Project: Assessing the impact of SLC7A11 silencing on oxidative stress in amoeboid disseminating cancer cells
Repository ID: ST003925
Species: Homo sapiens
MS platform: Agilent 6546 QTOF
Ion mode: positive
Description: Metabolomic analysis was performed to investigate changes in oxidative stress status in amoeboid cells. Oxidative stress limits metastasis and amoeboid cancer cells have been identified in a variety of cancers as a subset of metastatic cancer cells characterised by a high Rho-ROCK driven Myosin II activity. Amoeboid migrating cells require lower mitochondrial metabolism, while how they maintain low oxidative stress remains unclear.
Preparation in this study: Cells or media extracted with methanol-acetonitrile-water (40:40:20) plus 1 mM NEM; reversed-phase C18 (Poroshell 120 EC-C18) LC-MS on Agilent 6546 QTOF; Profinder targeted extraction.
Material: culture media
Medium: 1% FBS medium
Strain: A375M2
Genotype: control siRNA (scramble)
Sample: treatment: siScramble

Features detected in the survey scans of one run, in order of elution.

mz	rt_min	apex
289.173	9.49	1.6e4
162.090	9.49	1.1e4
123.050	9.49	6.2e3
301.083	9.49	5.6e3
251.101	9.51	2.5e4
108.054	9.51	1.6e4
651.191	9.51	1.5e4
558.983	9.51	1.3e4
566.841	9.51	9.8e3
375.101	9.51	9.8e3
657.207	9.51	7.3e3
133.051	9.51	7.2e3
527.048	9.51	7.1e3
391.078	9.51	6.9e3
152.069	9.51	5.5e3
345.075	9.52	2.7e4
696.998	9.52	2.1e4
165.062	9.52	2.0e4
827.154	9.52	1.7e4
105.044	9.52	1.6e4
696.532	9.52	1.3e4
505.058	9.52	1.1e4
118.040	9.52	9.9e3
121.064	9.52	9.8e3
718.976	9.52	7.7e3
849.128	9.52	6.3e3
116.048	9.52	5.8e3
957.306	9.52	5.3e3
130.158	9.54	1.9e4
587.197	9.54	1.8e4
593.213	9.54	1.3e4
763.160	9.54	1.2e4
291.093	9.54	1.0e4
857.316	9.54	8.7e3
571.222	9.54	8.3e3
124.074	9.56	2.7e4
141.065	9.56	2.5e4
523.203	9.56	2.2e4
179.116	9.56	1.3e4
113.070	9.56	1.2e4
311.106	9.56	1.1e4
101.070	9.56	9.7e3
290.099	9.56	9.4e3
507.227	9.56	9.3e3
144.100	9.56	8.9e3
654.981	9.56	7.4e3
987.751	9.56	6.8e3
453.204	9.56	6.1e3
152.996	9.56	6.0e3
128.069	9.56	5.8e3
197.972	9.56	5.2e3
281.078	9.57	3.2e4
793.325	9.57	3.0e4
529.219	9.57	2.8e4
215.137	9.57	2.6e4
551.202	9.57	2.5e4
169.096	9.57	2.1e4
479.021	9.57	1.7e4
155.080	9.57	1.5e4
633.003	9.57	1.3e4
303.069	9.57	1.2e4
441.063	9.57	1.0e4
699.164	9.57	9.3e3
545.185	9.57	8.8e3
494.988	9.57	8.2e3
539.198	9.57	7.4e3
197.362	9.57	7.3e3
432.276	9.57	7.1e3
790.600	9.57	6.8e3
790.411	9.57	6.3e3
195.111	9.57	6.1e3
790.202	9.57	6.0e3
501.004	9.57	5.5e3
721.145	9.57	5.5e3
790.807	9.57	5.3e3
202.051	9.59	1.6e4
555.218	9.59	1.4e4
825.295	9.59	1.4e4
555.174	9.59	1.4e4
583.174	9.59	1.4e4
110.059	9.59	1.3e4
561.190	9.59	1.2e4
731.136	9.59	8.6e3
313.050	9.59	8.4e3
790.401	9.59	7.1e3
790.606	9.59	7.0e3
526.959	9.59	6.8e3
753.116	9.59	5.3e3
489.013	9.61	3.3e4
247.109	9.61	2.1e4
558.182	9.61	2.1e4
139.085	9.61	1.5e4
510.994	9.61	1.4e4
199.106	9.61	1.3e4
664.975	9.61	1.1e4
176.072	9.61	8.9e3
144.080	9.61	7.7e3
686.953	9.61	7.2e3
473.035	9.61	6.3e3
199.069	9.61	5.8e3
153.065	9.61	5.5e3
340.256	9.62	1.7e4
580.163	9.62	7.3e3
337.025	9.62	5.8e3
363.196	9.62	5.2e3
289.173	9.64	2.9e4
243.168	9.64	2.7e4
611.480	9.64	1.8e4
669.485	9.64	1.6e4
194.116	9.64	1.5e4
422.138	9.64	1.4e4
136.930	9.64	8.5e3
170.116	9.64	7.6e3
376.891	9.64	5.9e3
272.183	9.64	5.6e3
216.121	9.66	1.3e4
588.821	9.66	8.3e3
317.235	9.66	6.7e3
633.462	9.66	6.4e3
394.850	9.66	5.3e3
196.915	9.67	1.2e4
277.077	9.67	5.8e3
147.054	9.67	5.7e3
266.136	9.69	2.7e4
198.939	9.69	1.8e4
102.942	9.69	6.3e3
492.193	9.69	5.7e3
428.826	9.71	2.2e4
147.090	9.71	1.7e4
451.211	9.71	1.4e4
207.063	9.71	5.2e3
298.868	9.72	1.5e4
196.035	9.74	1.1e4
594.361	9.74	1.0e4
258.880	9.74	8.8e3
100.021	9.74	8.5e3
732.445	9.74	6.6e3
118.946	9.74	6.4e3
501.312	9.74	5.4e3
171.111	9.74	5.3e3
116.940	9.76	2.7e4
281.093	9.76	1.6e4
476.302	9.76	1.2e4
513.104	9.76	1.0e4
304.884	9.76	6.7e3
136.074	9.76	5.5e3
302.890	9.76	5.2e3
187.095	9.77	2.0e4
528.197	9.77	1.6e4
375.062	9.77	6.7e3
303.075	9.77	5.9e3
240.121	9.79	2.9e4
434.841	9.79	1.4e4
239.965	9.79	9.1e3
282.890	9.79	7.4e3
235.072	9.79	6.9e3
194.116	9.79	6.6e3
555.219	9.79	5.8e3
316.977	9.81	2.0e4
322.993	9.81	1.9e4
213.072	9.81	7.7e3
156.079	9.81	5.2e3
218.888	9.82	9.1e3
246.933	9.82	8.6e3
357.085	9.82	5.6e3
169.074	9.84	2.4e4
212.087	9.84	2.0e4
109.942	9.84	9.7e3
396.897	9.84	6.0e3
102.925	9.86	3.1e4
619.410	9.86	9.6e3
385.241	9.87	2.4e4
215.123	9.87	1.9e4
158.968	9.87	6.9e3
209.127	9.87	6.2e3
495.237	9.89	1.1e4
117.930	9.89	1.1e4
450.807	9.89	9.6e3
218.909	9.89	5.7e3
610.802	9.89	5.5e3
300.214	9.91	1.2e4
626.766	9.91	5.5e3
632.785	9.91	5.2e3
422.102	9.92	8.4e3
413.248	9.92	7.3e3
245.134	9.92	6.2e3
520.329	9.94	1.2e4
374.902	9.94	1.1e4
334.219	9.94	9.9e3
239.123	9.94	9.7e3
118.927	9.94	7.4e3
237.002	9.94	5.9e3
281.093	9.96	2.5e4
146.026	9.96	1.5e4
100.021	9.96	1.0e4
303.074	9.96	9.0e3
252.863	9.96	8.3e3
372.868	9.96	7.8e3
245.057	9.96	6.4e3
201.067	9.96	6.0e3
